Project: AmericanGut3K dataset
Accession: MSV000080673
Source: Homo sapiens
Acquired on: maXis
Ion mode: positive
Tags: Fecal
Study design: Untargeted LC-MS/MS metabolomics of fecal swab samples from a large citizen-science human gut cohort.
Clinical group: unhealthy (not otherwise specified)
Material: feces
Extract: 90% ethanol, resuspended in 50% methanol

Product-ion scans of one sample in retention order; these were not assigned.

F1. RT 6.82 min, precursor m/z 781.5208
-----
779.5137=100;
781.5207=10
-----

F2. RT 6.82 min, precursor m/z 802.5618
-----
89.0595=5;
133.0858=8;
177.1113=3;
255.2318=100;
256.2359=16;
802.5618=7
-----

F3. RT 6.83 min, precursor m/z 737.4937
-----
735.4873=100;
737.4939=11
-----

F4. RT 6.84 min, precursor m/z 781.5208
-----
779.5134=100;
781.5205=10
-----

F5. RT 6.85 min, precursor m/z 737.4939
-----
735.4875=100;
737.4937=10
-----

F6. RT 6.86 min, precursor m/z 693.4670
-----
691.4611=100;
693.4677=10
-----

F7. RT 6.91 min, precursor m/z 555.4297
-----
133.0856=3;
255.2319=100;
256.2354=19;
537.4000=14;
538.4021=4;
555.4292=6
-----

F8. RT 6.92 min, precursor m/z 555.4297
-----
89.0590=2;
133.0855=4;
255.2318=100;
256.2356=17;
257.2374=2;
537.4001=23;
538.4037=7;
555.4291=10
-----

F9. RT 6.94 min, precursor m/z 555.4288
-----
89.0591=3;
133.0854=3;
255.2317=100;
256.2352=17;
257.2385=3;
537.4003=17;
538.4025=5;
555.4310=9
-----

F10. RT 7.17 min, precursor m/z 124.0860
-----
81.0672=4;
124.0869=100
-----

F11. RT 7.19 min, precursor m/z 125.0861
-----
108.0495=19;
123.0967=15;
125.0831=100
-----

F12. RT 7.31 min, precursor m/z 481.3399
-----
85.1019=2;
87.0386=3;
89.0587=21;
90.0622=2;
133.0839=19;
155.0985=2;
158.0519=2;
177.1143=16;
221.1366=3;
239.2332=3;
283.1663=3;
283.2635=100;
284.2671=20;
415.2615=2;
479.2932=3;
479.3406=12
-----

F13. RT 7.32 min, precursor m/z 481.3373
-----
89.0594=18;
95.0880=2;
133.0849=15;
135.0901=2;
146.0907=3;
155.0981=3;
177.1120=7;
199.1710=3;
239.2376=2;
283.2627=100;
284.2635=15;
285.2701=3
-----

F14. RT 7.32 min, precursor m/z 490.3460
-----
85.1004=4;
89.0594=12;
102.0688=3;
133.0854=11;
166.0889=4;
177.1151=4;
199.1736=2;
239.2339=4;
255.2292=4;
283.2621=100;
284.2652=16;
285.2710=4;
329.2299=2;
488.2922=10;
488.8004=7
-----

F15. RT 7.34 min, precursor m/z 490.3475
-----
85.1000=4;
89.0594=12;
95.0860=5;
97.1043=2;
133.0858=5;
177.1116=2;
188.1012=4;
199.1649=2;
210.1131=3;
221.1377=2;
239.2419=4;
283.2624=100;
284.2678=19;
329.2265=2;
377.2141=3;
488.2973=22;
488.8014=9
-----

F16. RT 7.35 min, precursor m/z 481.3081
-----
87.0427=1;
89.0598=5;
133.0858=6;
177.1118=6;
199.1680=1;
221.1401=1;
239.2350=2;
283.2635=37;
284.2673=7;
351.2055=1;
470.3127=1;
470.8221=1;
481.3076=100
-----

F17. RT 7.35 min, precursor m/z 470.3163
-----
81.0683=2;
83.0846=3;
85.1030=2;
89.0583=11;
95.0842=7;
109.1011=2;
133.0851=7;
166.0899=6;
177.1148=2;
188.1041=2;
232.1339=2;
239.2378=5;
240.2452=2;
283.2639=100;
284.2674=23;
285.2706=6;
377.2213=2;
421.2417=2;
470.3176=7
-----

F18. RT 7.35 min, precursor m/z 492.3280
-----
83.0858=3;
85.0989=2;
89.0586=9;
95.0832=3;
109.0982=4;
111.1166=3;
133.0840=10;
166.0920=5;
177.1101=5;
188.1021=5;
199.1709=3;
239.2371=4;
255.2314=4;
283.2627=100;
284.2668=22;
285.2709=5;
313.2834=3;
373.7105=3;
421.2449=3;
481.2776=3;
485.3022=3;
489.7955=3
-----

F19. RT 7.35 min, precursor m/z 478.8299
-----
85.0994=3;
89.0594=9;
125.1320=2;
131.0723=2;
133.0854=17;
166.0865=3;
171.1372=2;
177.1113=5;
188.1025=2;
196.0847=2;
210.1174=2;
239.2354=7;
283.2635=100;
284.2662=13;
358.6947=2;
470.3241=3
-----

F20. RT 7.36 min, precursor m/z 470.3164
-----
85.1001=3;
89.0589=7;
95.0823=4;
109.1005=3;
133.0843=7;
166.0918=2;
171.1387=3;
177.1138=4;
188.1021=5;
239.2363=11;
240.2480=3;
283.2633=100;
284.2681=25;
333.1936=3;
470.3232=8
-----

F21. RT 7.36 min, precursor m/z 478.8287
-----
80.0534=2;
81.0696=3;
83.0848=3;
89.0609=6;
90.0635=3;
95.0868=3;
133.0844=7;
144.0767=3;
177.1134=4;
199.1751=5;
221.1347=2;
255.2310=14;
256.2318=2;
283.2628=100;
284.2666=12;
411.1385=2
-----

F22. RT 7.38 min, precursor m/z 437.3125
-----
80.0550=2;
88.0493=2;
89.0575=13;
95.0852=10;
97.0990=4;
98.9834=21;
131.0723=5;
133.0842=21;
134.0879=4;
135.0944=3;
155.1004=4;
164.1023=2;
175.1018=2;
177.1122=15;
221.1373=4;
239.2383=4;
283.1765=3;
283.2628=100;
284.2643=26
-----

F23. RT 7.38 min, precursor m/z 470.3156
-----
83.0879=9;
87.0483=9;
89.0578=20;
99.0844=10;
109.1008=8;
125.1377=9;
133.0876=24;
149.1309=8;
150.0408=12;
166.0918=16;
170.1126=9;
188.1005=23;
199.1803=12;
205.0881=8;
205.2014=8;
263.1979=9;
283.2614=100;
284.2680=45;
322.3104=17;
327.2915=10;
353.2646=8;
415.3428=13
-----

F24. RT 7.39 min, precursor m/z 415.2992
-----
83.0860=4;
85.1019=3;
89.0608=17;
97.0995=9;
109.0972=6;
119.0878=7;
123.1169=5;
133.0532=4;
133.0858=50;
134.0850=6;
155.0976=7;
177.1115=15;
182.1560=4;
230.1065=4;
283.2639=100;
283.3175=4;
284.2646=14;
295.2618=5;
309.1872=11;
355.2772=5;
412.7719=4;
413.2881=7
-----

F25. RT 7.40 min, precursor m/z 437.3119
-----
83.0744=5;
89.0579=10;
98.9822=15;
108.0723=4;
116.9900=6;
123.0395=3;
125.1367=6;
133.0891=15;
135.1022=5;
162.1323=4;
164.1511=4;
171.1353=11;
177.1094=18;
178.1220=4;
179.1293=6;
195.1760=6;
211.2104=4;
239.2375=6;
283.1728=4;
283.2661=100;
377.2766=8;
434.7740=9
-----

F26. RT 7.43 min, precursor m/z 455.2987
-----
81.0729=6;
117.0948=5;
123.1164=5;
137.1297=9;
166.0888=4;
199.1764=5;
213.1689=4;
227.2087=7;
260.0865=4;
262.1434=5;
275.2133=5;
291.2382=4;
299.2472=3;
351.2824=4;
380.2536=4;
393.2415=4;
413.3371=4;
437.3384=5;
438.2007=6;
453.3333=3;
453.4261=10;
455.2999=100
-----

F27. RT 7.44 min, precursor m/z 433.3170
-----
98.9836=22;
109.0993=5;
189.0054=4;
209.1320=4;
255.2305=100;
256.2361=18;
258.2037=3;
258.2272=5;
283.2618=4;
284.2588=5;
308.2356=3;
337.0972=3;
341.3006=7;
355.2757=4;
378.3190=4;
409.7110=4;
413.3263=5;
414.3464=4;
415.2788=8;
417.2843=5
-----

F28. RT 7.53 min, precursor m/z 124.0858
-----
123.0911=18;
123.9690=3;
124.0376=7;
124.0861=100
-----

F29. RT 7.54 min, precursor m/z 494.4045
-----
89.0581=3;
283.2631=100;
284.2669=24;
285.2726=5;
477.3807=10;
478.3890=5
-----

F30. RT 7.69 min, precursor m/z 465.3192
-----
129.0532=9;
144.0750=9;
151.1498=10;
161.1268=10;
169.0548=9;
181.1953=7;
188.8867=9;
195.1241=11;
221.1547=7;
227.2034=14;
255.2315=12;
278.1984=10;
297.2812=11;
312.2762=7;
336.2250=7;
389.0589=9;
405.1848=8;
405.2894=14;
407.3084=22;
409.3439=7;
463.2720=7;
465.3221=100
-----

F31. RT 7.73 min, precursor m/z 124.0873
-----
83.0606=3;
124.0864=100
-----

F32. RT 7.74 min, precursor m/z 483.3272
-----
82.9478=2;
85.1001=3;
95.0854=3;
97.1003=3;
99.0769=4;
107.0876=2;
125.1348=3;
133.0838=4;
227.2113=2;
249.0601=2;
262.2370=3;
275.1508=2;
292.2321=2;
313.2148=3;
371.1828=3;
378.1359=3;
462.4262=3;
481.2120=2;
481.2928=4;
481.3493=100;
481.4511=4;
483.3299=95
-----

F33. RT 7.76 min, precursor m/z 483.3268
-----
95.0858=2;
97.1019=2;
117.0939=4;
121.0251=2;
133.0884=2;
135.0925=3;
155.0125=2;
169.1947=2;
193.1895=2;
209.2204=2;
219.1365=3;
244.0458=2;
310.3235=2;
313.2708=2;
341.2891=2;
351.1898=2;
351.2166=3;
388.0129=2;
481.2653=5;
481.3467=82;
481.4470=5;
483.3294=100
-----

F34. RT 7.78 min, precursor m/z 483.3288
-----
108.0861=3;
111.1141=3;
121.0304=3;
135.1174=4;
153.0868=3;
171.1416=5;
177.0882=5;
199.1662=4;
297.2772=3;
346.3146=2;
351.1993=3;
403.2239=3;
405.3619=5;
445.1528=3;
465.3282=3;
481.2765=5;
481.3480=100;
481.4561=6;
481.8080=8;
483.3281=47
-----

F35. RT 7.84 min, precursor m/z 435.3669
-----
77.0587=5;
98.9840=100;
116.9957=5;
156.1768=4;
195.1252=3;
199.0089=4;
199.1363=3;
209.0985=3;
223.1708=4;
267.1725=5;
301.1217=4;
301.2852=4;
308.2380=4;
313.2911=3;
314.1687=6;
350.3464=4;
351.0492=3;
375.3414=4;
433.3001=9;
435.3712=5
-----

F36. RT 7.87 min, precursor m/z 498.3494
-----
83.0856=3;
87.0449=3;
89.0591=24;
90.0618=2;
102.0673=4;
124.0814=2;
131.0710=3;
133.0850=26;
134.0892=8;
146.0929=3;
177.1136=10;
265.1661=3;
267.2744=4;
311.2948=100;
312.2964=29;
313.2942=2;
495.3281=18;
495.8245=19;
496.3237=6;
498.3481=10
-----

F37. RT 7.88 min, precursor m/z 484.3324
-----
83.0861=5;
85.0990=5;
95.0842=2;
117.0895=4;
133.0834=7;
144.0793=3;
166.0897=6;
177.1078=3;
186.1937=2;
188.0993=2;
189.0218=3;
205.1960=4;
232.1218=2;
236.1429=3;
267.2691=8;
268.2733=3;
311.2959=100;
312.2979=30;
313.3000=3;
377.1974=3;
481.3490=7;
482.4403=3
-----

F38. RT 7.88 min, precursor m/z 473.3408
-----
81.0705=5;
87.0447=5;
89.0592=20;
117.0903=3;
123.1209=3;
124.0836=4;
131.0673=2;
133.0854=21;
171.1414=5;
177.1122=18;
199.1211=3;
219.1256=2;
221.1373=6;
227.2010=7;
243.1566=3;
283.2577=4;
311.2947=100;
312.2979=28;
313.2899=2;
441.2702=2;
470.3489=6;
471.3265=5
-----

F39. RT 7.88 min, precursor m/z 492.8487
-----
87.0420=4;
89.0587=14;
95.0872=3;
97.1019=2;
124.0805=3;
133.0852=17;
155.0991=2;
177.1117=8;
221.1387=4;
297.2797=3;
311.2937=100;
312.2967=12
-----

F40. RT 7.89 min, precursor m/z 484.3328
-----
83.0856=4;
85.1015=5;
87.0433=2;
89.0586=3;
95.0879=3;
109.1009=3;
133.0860=10;
151.1464=2;
166.0893=3;
173.1528=2;
177.1102=3;
188.1048=2;
210.1137=2;
231.1929=2;
267.2689=7;
311.2949=100;
312.2995=22;
481.3444=2
-----

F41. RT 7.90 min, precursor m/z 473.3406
-----
87.0437=2;
89.0592=20;
90.0636=3;
102.0657=2;
109.1017=3;
117.0935=3;
123.1197=2;
124.0781=2;
131.0706=5;
133.0848=14;
134.0900=3;
155.0996=4;
177.1135=11;
221.1370=6;
227.2055=2;
265.1671=2;
267.2704=3;
311.2563=5;
311.2950=100;
312.2979=31;
340.7137=2;
471.3501=3
-----

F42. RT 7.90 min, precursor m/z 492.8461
-----
80.0543=2;
85.1018=2;
89.0591=18;
97.1027=3;
109.0988=2;
131.0687=2;
133.0847=22;
151.1474=2;
177.1116=11;
178.1185=2;
188.1120=2;
221.1399=7;
230.2491=2;
249.2520=2;
267.2708=2;
283.2619=3;
311.2955=100;
312.2998=19;
343.2517=2;
353.2138=2
-----

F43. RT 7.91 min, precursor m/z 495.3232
-----
87.0435=2;
89.0598=8;
124.0797=1;
133.0857=9;
155.0967=1;
175.0967=1;
177.1111=6;
199.1269=2;
267.2660=2;
309.1856=1;
311.2945=42;
312.2985=9;
313.2980=2;
327.1991=1;
415.2567=1;
484.3331=2;
484.8338=2;
495.3235=100
-----

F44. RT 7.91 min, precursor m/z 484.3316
-----
81.0643=3;
83.0859=3;
85.1004=4;
89.0588=11;
97.0998=4;
117.0940=4;
125.1311=2;
133.0863=5;
137.1326=4;
166.0874=5;
177.1138=6;
188.1050=2;
210.1241=2;
267.2651=9;
311.2956=100;
312.2973=27;
313.2964=4;
321.2402=3;
333.1891=3;
481.2604=3;
481.3498=4;
482.4547=2
-----

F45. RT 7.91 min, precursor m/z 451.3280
-----
89.0589=40;
95.0851=3;
102.0697=2;
109.1038=3;
111.0772=2;
123.1156=2;
131.0715=3;
133.0856=19;
155.0996=3;
171.1392=5;
175.0973=3;
177.1130=10;
183.1753=5;
221.1419=3;
265.1642=4;
267.2669=7;
311.2213=3;
311.2940=100;
312.2982=24;
327.2022=3;
353.2315=3;
397.2447=2
-----

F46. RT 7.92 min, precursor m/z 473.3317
-----
80.0572=3;
87.0417=4;
89.0597=24;
109.1011=3;
117.0917=3;
131.0680=3;
133.0873=12;
141.1625=4;
142.0925=4;
143.1064=4;
155.0989=6;
168.1066=3;
177.1119=7;
178.1153=7;
212.9718=3;
217.9581=3;
218.1058=3;
221.1358=3;
283.2657=3;
311.2954=100;
312.2988=25;
471.3233=4
-----

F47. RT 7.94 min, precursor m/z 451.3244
-----
80.0554=3;
83.0458=2;
83.0839=2;
89.0573=14;
95.0844=4;
99.1172=2;
109.1031=2;
133.0844=21;
171.1346=3;
175.0956=3;
177.1118=17;
183.1819=4;
199.1384=3;
221.1391=3;
239.1501=3;
311.2946=100;
312.2996=13;
314.3064=3;
319.2087=2;
353.2132=2;
449.3289=3
-----

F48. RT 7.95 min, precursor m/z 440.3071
-----
81.0700=28;
85.1032=15;
89.0561=14;
123.1138=14;
125.1351=14;
133.0903=16;
137.1154=11;
143.1055=13;
150.0966=11;
188.1071=14;
203.1265=12;
222.8919=10;
247.2412=13;
251.2711=11;
261.2630=15;
267.2756=10;
307.1761=14;
309.1951=15;
311.2944=100;
388.7881=19;
438.4165=28;
438.5117=22
-----

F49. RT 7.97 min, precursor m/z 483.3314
-----
80.0533=8;
87.0425=7;
123.1129=6;
131.0753=6;
135.0993=8;
155.0000=8;
163.1527=13;
173.9978=6;
189.1120=6;
201.1597=14;
254.1386=7;
311.2880=10;
313.2689=8;
349.2964=7;
419.2617=6;
431.7531=6;
439.3050=9;
453.4144=7;
481.3364=5;
481.4106=6;
481.4636=9;
483.3266=100
-----

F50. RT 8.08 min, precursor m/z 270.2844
-----
84.0790=100;
109.0976=93;
169.1622=60;
172.1149=83;
230.1301=77
-----

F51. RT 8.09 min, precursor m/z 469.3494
-----
125.1044=8;
125.1326=8;
147.1151=25;
159.1156=5;
168.1824=8;
181.1602=15;
227.2018=8;
245.1641=6;
261.1030=5;
290.2976=10;
297.1957=5;
299.2466=6;
322.8146=7;
349.3094=7;
350.3421=5;
409.3207=6;
414.8437=6;
423.4162=6;
466.3910=6;
466.5288=24;
467.4678=6;
469.3484=100
-----

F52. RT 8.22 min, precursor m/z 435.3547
-----
80.9733=4;
98.9843=100;
109.0649=4;
113.1311=5;
116.9933=11;
122.0683=4;
140.0078=4;
145.0961=4;
194.9965=5;
199.0078=5;
237.1747=5;
253.1489=5;
267.0899=4;
281.8388=5;
311.2921=15;
312.3019=4;
415.2570=4;
417.3526=4;
419.2798=4;
433.2805=5;
433.3920=6;
435.3607=4
-----

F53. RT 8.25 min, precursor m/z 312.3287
-----
86.0580=5;
181.1183=6;
193.1603=6;
267.0998=4;
269.2846=6;
270.2835=5;
276.9352=6;
277.1864=4;
293.1743=4;
295.2966=6;
310.2564=5;
310.3029=16;
312.3274=100
-----

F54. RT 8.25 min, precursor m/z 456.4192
-----
121.1026=3;
133.9795=6;
140.1070=4;
157.0854=4;
199.1693=5;
311.2965=8;
315.2788=5;
318.1920=5;
411.2670=4;
434.0712=4;
439.3949=5;
440.3508=3;
454.3220=4;
456.4211=100
-----

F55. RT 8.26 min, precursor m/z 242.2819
-----
85.1021=17;
99.1146=4;
112.8393=4;
137.1282=4;
200.0894=4;
202.9468=8;
214.0155=4;
242.2851=100
-----

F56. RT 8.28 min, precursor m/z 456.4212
-----
107.0801=5;
139.1044=4;
145.1007=5;
166.0847=7;
177.1084=7;
188.1093=5;
236.0617=5;
269.2249=5;
275.1107=5;
311.2898=9;
336.2898=5;
353.3513=6;
361.2509=5;
387.3698=5;
438.3921=5;
439.4090=9;
440.3849=6;
441.4021=4;
443.3550=5;
454.3233=9;
454.4144=8;
456.4159=100
-----

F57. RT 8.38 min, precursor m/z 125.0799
-----
83.0612=100;
84.0573=74;
107.0571=77
-----

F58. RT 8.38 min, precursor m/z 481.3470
-----
89.0576=6;
101.0577=5;
153.0896=5;
161.0966=4;
168.0428=8;
177.1608=5;
199.1702=5;
228.1526=5;
261.8304=7;
283.2347=8;
343.1079=4;
354.3536=7;
367.1947=5;
425.1952=7;
443.2212=5;
463.3893=8;
478.3025=4;
478.4442=4;
479.3289=6;
481.3488=100
-----

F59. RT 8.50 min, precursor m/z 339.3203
-----
81.0706=76;
83.0849=51;
86.0578=35;
95.0854=35;
97.0667=43;
107.0859=35;
111.1157=41;
114.0885=84;
125.0905=27;
125.1309=34;
135.1194=48;
139.1113=33;
145.0948=38;
149.1297=37;
184.2049=28;
197.0547=50;
221.1028=34;
240.2430=24;
267.1616=41;
321.3149=35;
322.3214=27;
339.3152=100
-----

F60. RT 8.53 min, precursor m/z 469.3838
-----
117.0976=1;
118.9960=1;
119.0850=2;
162.9128=1;
173.1180=1;
197.1143=1;
219.1570=1;
233.1830=1;
310.0850=1;
343.2960=1;
347.4266=1;
374.2173=1;
425.2961=1;
430.1740=1;
450.4211=1;
466.4387=1;
466.5430=2;
467.2635=4;
467.3365=18;
467.4349=5;
467.5371=1;
469.3887=100
-----
